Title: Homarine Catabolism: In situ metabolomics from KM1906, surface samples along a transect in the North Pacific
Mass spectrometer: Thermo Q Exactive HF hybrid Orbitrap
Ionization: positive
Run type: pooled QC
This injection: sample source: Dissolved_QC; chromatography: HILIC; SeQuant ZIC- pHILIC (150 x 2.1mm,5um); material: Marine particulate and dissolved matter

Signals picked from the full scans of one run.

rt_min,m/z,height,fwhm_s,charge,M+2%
0.09,94.066,1.3e6,3,-,-
0.09,86.061,9.8e5,4,-,-
0.09,212.074,9.2e5,4,1,-
0.09,142.123,7.9e5,3,-,-
0.09,80.050,7.6e5,4,-,-
0.09,99.092,6.3e5,3,-,-
0.09,155.118,6.3e5,3,-,-
0.09,86.097,5.6e5,3,-,-
0.09,75.094,4.1e5,3,-,-
0.09,73.078,3.4e5,3,-,-
0.09,122.097,3.1e5,3,-,-
0.09,84.081,2.5e5,4,-,-
0.09,107.967,2.5e5,6,-,-
0.09,95.061,2.4e5,7,-,-
0.09,109.076,1.7e5,4,-,-
0.09,68.050,1.7e5,4,-,-
0.09,128.144,1.7e5,7,-,-
0.09,186.149,1.5e5,5,-,-
0.09,91.042,1.2e5,5,-,-
0.11,89.108,8.2e5,17,-,-
0.11,62.983,4.1e5,8,-,-
0.11,117.139,2.5e5,5,-,-
0.11,250.892,1.1e5,6,-,-
0.11,227.600,1.0e5,4,-,-
0.13,128.954,2.7e6,5,-,-
0.13,118.087,7.4e5,8,-,-
0.13,234.918,5.2e5,5,-,-
0.13,168.946,2.8e5,5,-,-
0.13,274.911,2.7e5,5,-,-
0.13,144.928,2.3e5,7,-,-
0.13,340.883,1.2e5,7,-,-
0.14,136.022,1.0e5,66,-,-
0.16,324.077,3.5e5,14,-,-
0.16,383.400,2.5e5,16,1,-
0.17,339.265,4.3e5,88,-,-
0.19,94.066,3.9e5,17,-,-
0.19,108.081,1.2e5,29,-,-
0.20,520.356,1.9e5,23,-,-
0.20,93.022,1.1e5,26,-,-
0.22,296.046,3.9e6,85,1,-
